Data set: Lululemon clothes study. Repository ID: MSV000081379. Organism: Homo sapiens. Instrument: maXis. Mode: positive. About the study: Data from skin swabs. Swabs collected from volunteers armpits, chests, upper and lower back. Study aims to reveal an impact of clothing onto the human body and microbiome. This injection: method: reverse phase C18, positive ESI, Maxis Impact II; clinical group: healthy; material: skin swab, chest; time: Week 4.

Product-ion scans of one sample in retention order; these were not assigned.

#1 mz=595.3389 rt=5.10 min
[
97.0979,16
165.0759,14
173.1345,15
182.0697,13
183.0988,18
186.1200,14
211.0936,24
211.1683,12
227.1269,21
243.1826,15
273.1884,14
283.1121,15
293.1242,12
297.0961,14
308.1679,15
311.2415,13
339.2708,15
351.2188,31
383.1748,13
391.1921,13
406.1824,16
408.2378,14
409.2093,14
409.2441,13
437.2149,14
460.1585,14
479.8841,14
491.2654,13
495.2611,12
503.3287,12
552.7706,15
577.3544,22
587.7780,17
592.3246,14
593.3297,51
595.3415,100
]

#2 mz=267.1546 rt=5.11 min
[
85.0662,18
95.0853,16
107.0730,19
140.9816,9
141.0903,17
181.0447,15
190.9242,4
199.8115,11
207.0657,13
212.9152,10
213.0808,14
214.1024,23
221.0612,19
231.2279,13
233.1548,12
249.1456,21
249.1913,12
250.1510,19
251.1158,14
251.1969,23
252.1361,16
262.7891,11
265.0700,16
267.1546,100
]

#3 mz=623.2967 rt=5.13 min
[
109.1082,24
153.0917,20
159.0324,21
165.0921,25
181.1250,23
189.1151,31
211.0855,20
219.1319,23
221.0257,20
227.1122,24
227.1397,25
230.1299,21
252.9304,24
255.0887,25
283.1489,21
289.0571,21
331.1908,23
335.2282,26
339.1460,22
349.1056,23
371.2545,21
383.1874,21
447.2971,21
453.2436,23
477.9794,21
487.2674,20
492.2520,21
499.2934,20
539.3544,20
562.3303,24
605.3132,25
605.3708,25
620.3929,20
621.3245,44
621.3669,40
623.3040,100
]

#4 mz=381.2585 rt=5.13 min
[
83.0777,28
111.0388,34
123.0770,30
127.0747,33
131.1089,21
150.1247,29
177.1457,21
184.0771,29
185.0484,24
191.1030,21
191.1416,21
205.1216,21
223.1089,27
223.1357,21
225.1183,25
227.1307,23
228.0771,23
228.1313,26
234.1654,29
245.0577,29
249.1472,24
252.0634,22
263.0797,23
275.1470,35
282.1679,23
294.1206,24
297.1647,27
300.1209,30
301.2156,29
309.2000,23
337.2416,23
340.2839,34
365.2622,35
374.1803,35
379.2011,24
381.2577,100
]

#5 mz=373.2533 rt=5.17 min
[
93.0745,4
107.0873,4
124.9889,5
163.1142,5
164.0694,4
165.0197,5
173.1188,4
194.9628,4
197.1210,4
199.0437,3
199.1674,4
225.0288,4
240.0215,4
240.2290,4
245.0808,3
246.1482,5
247.1615,6
261.1003,4
263.0831,4
263.1315,4
268.2614,6
269.0699,4
272.1559,5
277.1095,4
292.0921,4
315.1783,3
321.2495,5
329.1609,4
340.1628,5
356.2000,4
357.2315,5
362.2201,6
369.7137,4
371.1088,5
371.1549,4
373.2551,100
]

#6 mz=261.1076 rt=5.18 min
[
95.0899,24
99.0801,24
117.0915,22
141.0360,11
141.0927,26
159.1142,23
168.0573,17
169.1615,36
207.0027,20
211.1261,22
224.1693,19
226.1595,27
227.0678,14
227.1710,28
230.9857,19
233.1153,18
235.1325,21
253.1491,38
261.1113,100
]

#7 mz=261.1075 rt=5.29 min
[
107.0855,18
109.1000,16
113.0584,14
119.0912,20
131.9747,18
135.0952,13
138.0532,26
139.0541,14
143.9744,17
147.0565,22
151.1099,12
151.1478,26
165.0889,16
168.1737,20
169.1565,12
179.0754,12
187.0969,16
190.1519,18
193.1266,20
203.1046,14
225.1784,22
243.1986,17
243.2264,19
261.1090,100
]

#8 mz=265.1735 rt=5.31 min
[
95.0853,11
95.1066,20
166.1626,22
167.1086,15
185.0972,14
187.1511,14
196.1380,22
207.0915,14
231.1310,15
231.2127,16
237.1308,25
247.1959,10
249.0655,10
249.1535,19
265.1756,100
]

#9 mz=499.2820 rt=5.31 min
[
97.0606,23
139.0516,35
165.1296,28
167.0906,29
193.1200,32
198.0896,26
204.1502,26
225.0765,22
233.1183,22
233.7359,23
239.1354,25
240.2382,24
245.1119,26
255.1078,22
261.1061,22
274.0877,29
280.1743,26
290.1484,22
295.1495,24
298.1130,34
305.1548,26
323.1940,25
326.1364,30
361.1973,24
368.6881,30
371.1854,23
379.1701,29
404.0460,26
405.7049,25
453.2477,80
454.2444,46
454.7831,33
485.3342,30
497.2917,46
497.5905,24
499.2813,100
]

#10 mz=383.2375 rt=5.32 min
[
125.0935,17
127.0769,17
127.1106,23
155.1115,13
172.1297,19
184.1068,21
196.1324,17
196.9756,17
199.1701,14
207.1144,14
209.0909,13
235.1416,14
249.0592,13
255.1492,16
261.0873,21
261.1581,13
273.1389,13
277.1425,13
281.1218,18
281.1653,19
291.1922,15
291.2485,14
300.1209,18
317.1009,13
325.1733,13
346.2167,19
348.1909,15
355.2496,13
361.1822,18
363.1719,17
363.2630,13
365.1661,13
377.0712,21
381.2048,16
381.2592,23
383.2396,100
]

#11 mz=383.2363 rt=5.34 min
[
101.0742,17
113.0603,16
121.0659,15
134.9862,15
145.0995,17
167.1368,17
186.0900,23
189.0383,19
193.1124,19
211.0622,14
212.0645,13
213.0923,18
215.0591,14
223.1343,17
237.1092,14
259.0607,14
271.0725,14
275.1502,37
280.1509,18
282.2769,16
283.1521,18
290.2025,15
291.1600,16
297.1268,17
308.2481,15
325.1480,19
335.2585,14
339.2155,15
347.1138,17
352.2118,17
355.7225,19
365.2354,17
365.2842,16
381.1944,15
381.2275,17
383.2366,100
]

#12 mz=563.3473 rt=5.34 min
[
109.0674,15
149.0943,16
149.1275,14
153.0941,13
193.1096,14
201.1479,17
233.2216,12
239.2082,12
245.1479,14
250.1477,16
263.1507,15
278.2109,14
285.1831,13
287.1438,13
289.1349,13
293.2025,14
317.1700,14
317.2142,13
335.2165,13
337.1003,22
341.0924,14
341.1733,17
386.2173,16
390.2865,14
395.2060,16
425.1624,16
432.2007,16
435.2615,15
447.2775,19
463.2349,14
466.1928,18
545.3859,18
555.3531,16
561.3383,100
561.7918,17
563.3473,53
]

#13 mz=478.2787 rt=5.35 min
[
83.0523,90
116.0636,98
123.0725,75
163.0733,70
167.0699,85
189.1287,68
197.0761,72
207.0971,68
213.1243,75
214.0586,80
237.0662,88
237.1368,70
266.2156,78
275.1469,80
277.2153,78
284.0174,70
285.1630,68
292.1395,82
294.1546,68
295.1699,90
297.1611,72
317.0865,68
320.6783,75
320.8781,82
326.1111,78
333.1652,70
335.1807,80
337.1281,70
350.1443,68
354.7016,68
357.1813,75
385.2121,75
444.2527,72
447.2253,78
476.3282,100
478.2855,88
]

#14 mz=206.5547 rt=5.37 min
[
104.9732,10
104.9997,9
105.0326,100
105.0589,12
106.0342,17
137.0089,5
137.0929,7
160.9592,8
160.9857,12
161.9892,10
162.9970,16
172.9902,7
178.9999,50
180.0143,8
182.1044,14
182.9625,9
186.0601,14
195.0043,9
195.0503,11
196.9821,13
197.0130,29
197.1991,8
198.0165,11
204.0558,11
]

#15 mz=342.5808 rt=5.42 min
[
105.0331,100
121.1010,12
149.0586,80
149.0948,12
150.1003,11
151.0705,12
152.9808,12
163.0760,22
175.0869,11
183.0706,15
187.1402,14
193.0848,12
200.9870,21
209.9759,13
214.9865,12
215.0241,15
215.1296,18
220.9870,15
233.2003,15
239.0023,15
240.2073,14
240.2357,12
254.2084,16
255.0267,11
264.9792,12
265.0115,17
277.1756,13
281.0302,17
282.9880,11
283.0267,77
284.0175,11
285.0216,19
287.0197,34
288.2349,14
332.1446,16
333.0272,11
]

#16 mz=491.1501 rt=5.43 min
[
105.0337,16
105.0550,4
106.0370,4
149.0605,39
150.0639,10
151.0682,4
160.9911,5
165.0914,4
178.9997,4
184.0692,4
189.1097,4
196.0266,4
201.0013,4
241.0447,5
249.0409,4
249.1223,5
267.0541,6
268.1300,5
285.0618,4
289.2267,4
334.0458,7
334.0966,100
334.2825,4
335.0976,12
336.0970,10
337.0933,6
371.0823,9
372.0808,4
375.0633,4
389.0845,8
419.2908,4
425.1794,4
475.1052,27
475.2708,4
489.2436,4
489.2811,6
]

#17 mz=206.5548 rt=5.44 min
[
99.0385,11
105.0337,100
106.0401,11
160.9906,43
178.9986,33
179.9505,8
180.0077,11
195.0492,16
197.0135,42
199.0045,11
204.0520,30
]

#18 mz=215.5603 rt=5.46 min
[
91.0549,33
97.1000,23
105.0324,100
160.9794,21
170.1084,23
172.0725,32
178.1652,28
178.9982,30
186.0496,28
195.0493,36
197.0116,26
198.1319,22
198.2048,18
204.0537,30
]

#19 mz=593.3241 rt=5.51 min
[
123.0596,40
145.1046,49
159.0779,32
163.1246,33
167.1063,40
169.0997,33
173.1584,33
207.0804,33
209.1288,32
217.1089,32
239.0518,37
249.1352,33
267.1464,38
277.1497,42
279.2290,33
283.0869,34
307.1485,44
311.0208,36
311.1307,56
312.1210,33
332.0111,33
337.1049,66
338.1060,33
347.1927,34
360.2260,41
398.2513,34
403.2386,49
415.2072,33
416.2670,72
452.2437,38
475.2848,41
550.2463,40
573.3186,37
575.3571,43
591.3264,44
593.3259,100
]

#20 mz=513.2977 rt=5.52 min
[
140.1247,15
151.1124,13
165.0889,13
177.1327,15
183.1028,15
191.0070,12
198.1235,15
200.1525,14
217.0823,14
227.1311,24
228.1557,14
231.1615,13
237.1342,12
245.0810,16
262.2248,14
282.1483,14
294.0732,13
317.1439,13
357.1557,13
362.6565,13
383.1675,13
385.1269,14
386.2690,14
389.2296,15
416.1936,13
432.2388,13
447.2472,13
466.7486,15
467.2645,62
468.2585,20
479.3003,14
479.3482,15
511.3387,78
511.4262,13
511.5117,18
513.3026,100
]

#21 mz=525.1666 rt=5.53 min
[
107.0814,5
111.1187,6
125.0959,7
144.1203,5
155.1067,6
161.0430,6
166.0960,5
171.0838,5
173.0981,5
189.1756,5
215.1822,5
227.0771,5
267.1593,5
273.1854,5
279.1723,5
279.2056,6
279.2302,5
286.1935,4
287.1579,5
289.1761,6
317.1545,5
326.1477,6
337.2660,5
351.2564,5
360.2523,6
367.2064,7
386.2063,5
392.0833,6
402.2312,5
425.1632,6
483.7927,5
518.2402,5
518.2901,5
522.3129,6
523.3071,8
525.1739,100
]

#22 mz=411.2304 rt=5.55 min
[
93.0706,11
95.0503,15
95.0852,17
99.0444,10
117.0720,10
146.0197,15
151.0338,14
158.0619,18
167.1008,12
179.0668,15
191.0920,21
191.1774,12
200.0789,15
223.1327,12
223.1625,26
225.1351,15
243.0770,13
252.9811,14
276.1885,11
282.1411,17
283.1623,13
307.1758,14
328.7057,11
331.1509,15
359.2545,13
361.2881,14
375.2327,11
385.2006,14
391.2078,11
391.2464,15
391.7003,14
392.1931,13
396.2421,11
401.1888,12
402.7043,12
411.2356,100
]

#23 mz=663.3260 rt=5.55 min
[
109.0625,36
125.0935,35
145.0995,34
175.1475,32
185.1242,32
191.1030,46
208.0871,33
215.0563,33
225.1153,39
242.0752,37
247.1614,34
249.1079,100
261.2216,51
305.1756,33
325.1696,32
335.1639,40
359.1811,32
362.6749,51
371.2698,41
377.2336,40
383.2059,35
404.2101,40
407.1984,32
407.2949,32
414.2816,32
436.2386,38
437.2144,35
438.2375,33
475.2263,46
476.2343,73
494.7515,33
517.2812,38
531.7548,42
561.3579,34
660.4074,48
661.3863,93
]

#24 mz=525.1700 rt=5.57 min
[
111.0583,5
125.0533,5
143.1110,4
157.1044,5
175.1027,6
203.1270,5
219.1112,4
227.1203,6
235.2087,4
241.2052,4
241.2640,4
243.1204,8
248.1109,4
254.1544,4
261.1806,4
267.1615,5
274.1469,4
289.1045,6
305.0016,4
322.1767,7
337.2745,4
349.2394,6
353.2180,7
353.2442,4
360.2743,8
420.7352,4
469.3328,5
507.2051,5
510.2910,5
515.2786,4
516.3008,5
521.2994,5
522.2661,5
523.2916,10
523.3232,8
525.1734,100
]

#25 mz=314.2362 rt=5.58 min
[
97.0508,25
97.1038,24
109.0999,19
113.0963,14
119.0932,19
133.0956,16
139.1079,18
149.0384,16
149.0567,76
150.0510,25
163.1472,25
173.1318,17
189.1061,19
195.1379,19
212.2008,17
217.0731,15
217.1817,19
229.1942,16
235.0835,17
237.1123,23
247.0111,19
247.2052,18
251.1031,18
252.0949,18
257.1347,14
261.2126,16
263.0829,16
265.1834,16
279.1552,17
279.2358,36
292.1464,16
294.1957,16
295.2521,17
299.1832,16
312.2505,21
314.2376,100
]

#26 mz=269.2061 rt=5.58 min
[
95.0852,22
97.1009,11
98.0618,11
135.1042,11
151.1488,12
161.1312,12
208.1819,9
210.1808,10
218.9285,11
228.0620,12
234.1897,9
234.2202,16
245.0993,11
247.1144,8
248.1392,14
250.1415,8
251.0147,8
251.0368,10
251.1693,7
252.2088,8
259.1377,13
263.1249,11
269.2071,100
]

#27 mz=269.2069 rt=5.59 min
[
81.0715,12
97.9948,10
107.0853,11
115.0361,9
133.1025,13
135.1172,12
139.0727,8
139.1056,9
141.0903,7
149.1040,10
149.1357,10
153.0917,9
163.1548,10
165.1270,6
173.1266,13
207.1803,10
211.0941,6
215.1818,7
217.1964,8
220.9338,8
227.1457,9
241.1403,7
242.0441,8
245.0307,9
250.1509,7
251.1251,7
251.1567,10
251.2073,13
252.2009,19
253.2028,6
257.2212,9
258.1448,8
260.0907,11
266.1864,7
267.1559,11
269.2080,100
]

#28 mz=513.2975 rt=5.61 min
[
93.0725,16
99.0433,15
125.0967,18
129.0579,18
133.0864,16
175.1079,17
176.1134,16
188.1031,16
199.1504,15
221.2033,16
223.1386,15
233.1760,15
239.1621,22
267.1979,16
269.1100,17
269.2052,28
292.1123,22
297.2386,17
320.9245,16
346.1351,15
347.2104,20
348.2242,19
364.1554,19
371.2275,17
377.2026,15
379.7441,15
393.7327,19
467.2607,29
468.2681,19
479.3082,25
484.2563,21
493.3408,17
493.4057,15
499.0041,24
511.2615,22
511.3416,100
]

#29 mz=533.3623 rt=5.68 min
[
89.0589,4
95.0831,4
124.1173,3
151.1167,3
172.0614,3
187.1044,4
207.1025,4
219.1403,4
226.2577,4
227.1003,3
251.0805,3
263.0824,4
291.2581,3
317.1661,4
318.1792,4
325.1941,4
331.1938,4
353.2697,3
356.6615,4
399.2359,4
414.2889,3
435.3024,4
442.1934,4
496.8257,5
497.2519,4
497.3852,4
513.3165,4
516.2863,3
518.6011,4
521.7441,4
530.2943,4
530.3600,4
531.2663,6
531.3098,4
531.3599,11
533.3652,100
]

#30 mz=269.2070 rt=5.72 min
[
83.0832,21
90.0373,19
90.0560,31
99.1159,21
135.1183,19
155.1060,31
183.1841,25
192.1232,15
201.1002,13
211.2101,19
215.0594,15
217.1996,11
223.2059,16
225.1873,17
233.1733,13
233.1976,13
249.0595,17
251.1665,13
251.2002,40
252.1996,13
260.1167,15
261.1101,13
267.1526,15
269.2081,100
]

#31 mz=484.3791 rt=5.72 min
[
95.0854,21
119.0868,19
133.0850,45
135.0790,23
141.1733,25
161.1137,21
177.0956,25
177.1149,32
186.2099,21
191.1363,25
223.0913,19
229.1282,19
229.2277,29
242.1219,19
243.0928,22
278.1748,23
283.1724,23
295.1761,25
297.1890,23
313.2476,19
327.2009,60
329.1720,27
335.1716,21
340.1924,21
363.1685,23
381.1935,19
403.2022,21
408.6710,25
451.3204,23
467.3597,100
467.4543,20
468.3576,67
468.4192,21
481.2772,19
482.3145,39
484.3843,71
]

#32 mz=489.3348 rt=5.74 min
[
87.0930,2
90.0542,3
99.0503,3
125.0957,7
141.1684,3
158.0995,3
159.1178,3
163.0836,5
167.1034,3
199.0914,3
201.1480,2
207.2090,2
215.1468,2
231.1127,2
233.0818,3
237.1154,3
245.1305,5
245.2085,2
249.1535,3
267.1588,3
314.1819,3
316.1937,2
346.6615,3
352.2082,5
359.1979,2
376.2054,3
398.1471,3
442.7347,5
460.2310,3
462.2840,3
471.2949,4
472.2971,3
478.3091,3
487.2923,4
487.3386,3
489.3400,100
]

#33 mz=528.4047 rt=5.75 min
[
95.0852,23
107.0874,26
117.0957,34
133.0849,48
139.1115,22
143.1058,22
157.0945,22
165.1526,22
177.1097,24
191.1416,23
227.1277,35
231.1248,22
239.1929,22
244.1369,25
249.1409,25
251.0684,24
259.2082,22
261.0808,29
267.1914,22
274.1140,22
281.1585,23
295.0742,34
299.1212,22
327.2846,28
329.2186,22
331.1364,30
341.3721,22
349.1576,23
379.2126,23
405.1876,23
472.2755,23
474.3465,22
483.2796,22
510.3676,22
511.3881,100
526.7838,33
]

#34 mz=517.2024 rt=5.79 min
[
95.0503,37
99.0484,35
135.0765,29
149.0311,31
149.0596,100
177.1112,29
179.1098,43
193.0962,29
199.1308,43
205.1673,39
215.0534,31
227.1217,25
233.0788,27
247.2115,35
249.1485,25
255.0951,31
255.1332,25
269.1995,29
283.0986,26
283.1819,26
287.1102,26
307.1189,27
308.1231,31
343.1959,33
344.2851,27
347.2053,32
361.1595,39
365.1519,42
374.1996,31
377.2104,28
377.7095,28
380.1906,33
447.2508,28
479.2854,29
498.4864,32
515.3669,44
]

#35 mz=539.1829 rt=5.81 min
[
91.0535,7
93.0706,6
95.0866,14
97.1101,7
107.0874,13
125.0965,12
126.0977,6
139.0351,7
159.1252,8
163.1141,8
167.0699,7
169.1277,9
179.1391,7
185.0808,8
189.1314,6
227.1307,7
241.0692,9
245.0775,8
277.1893,8
278.2209,7
279.1352,7
281.1852,7
293.2025,7
301.1291,9
309.2139,9
321.2111,8
333.2524,8
361.2161,7
363.1755,9
397.2932,9
405.6967,10
521.3427,9
536.3683,7
537.2988,11
537.3306,14
539.1888,100
]

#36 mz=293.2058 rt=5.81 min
[
89.0587,16
108.0913,11
123.1211,11
125.0734,11
127.1128,15
133.0864,34
151.1047,11
154.0912,11
171.1096,13
177.1323,20
180.1106,18
201.1846,10
216.0328,15
247.0455,8
249.1440,14
257.1411,8
257.1890,13
271.0987,10
274.1832,12
275.2048,11
275.2145,14
276.1653,16
277.2137,26
278.2342,15
285.0621,10
291.1872,15
293.2099,100
]

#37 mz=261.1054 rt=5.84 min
[
81.0715,68
224.1991,100
247.0958,42
]

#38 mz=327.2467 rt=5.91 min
[
105.0313,13
117.0573,8
118.0611,12
121.1033,10
123.0771,8
123.1279,7
129.0173,9
133.1050,9
135.0905,9
147.0758,16
169.1953,15
175.1556,11
189.0988,7
196.1354,8
212.2069,8
227.1250,7
233.1672,10
235.0838,9
248.2587,15
253.1556,5
253.2158,8
256.0982,8
273.2577,5
277.1627,8
285.0827,6
291.1129,9
291.1638,7
303.1788,7
307.3087,8
309.1793,9
309.2318,7
313.1066,8
324.0219,5
324.8505,8
327.2504,100
]

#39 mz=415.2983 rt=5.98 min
[
85.1012,9
111.0642,5
123.0838,7
125.0981,6
149.0946,6
201.1653,5
204.1420,6
205.1591,6
209.0970,6
219.0409,6
221.0971,6
222.1407,6
229.1043,6
247.0961,5
247.1713,5
257.1512,6
264.1407,6
269.1911,6
275.2433,5
277.1927,6
287.1310,7
293.0429,5
295.1329,10
307.1763,7
309.2391,5
313.1914,5
353.2262,5
354.2375,9
366.3141,6
376.1984,6
397.3694,6
398.4698,6
399.2971,6
413.1744,5
413.2977,5
415.3020,100
]

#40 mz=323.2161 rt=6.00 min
[
89.0632,13
90.9466,11
109.1000,11
111.0830,12
114.0217,13
125.0980,11
132.0868,11
153.1214,11
156.1078,10
183.1328,13
189.1591,13
219.1321,9
229.1131,8
229.2277,9
231.8614,12
239.0792,8
263.2027,9
268.1822,11
274.1505,14
282.0645,6
283.2263,9
304.1539,14
304.2477,9
305.2486,8
305.2701,17
307.1935,6
307.2529,12
313.6706,10
321.1675,10
321.2032,6
321.2353,11
323.2200,100
]
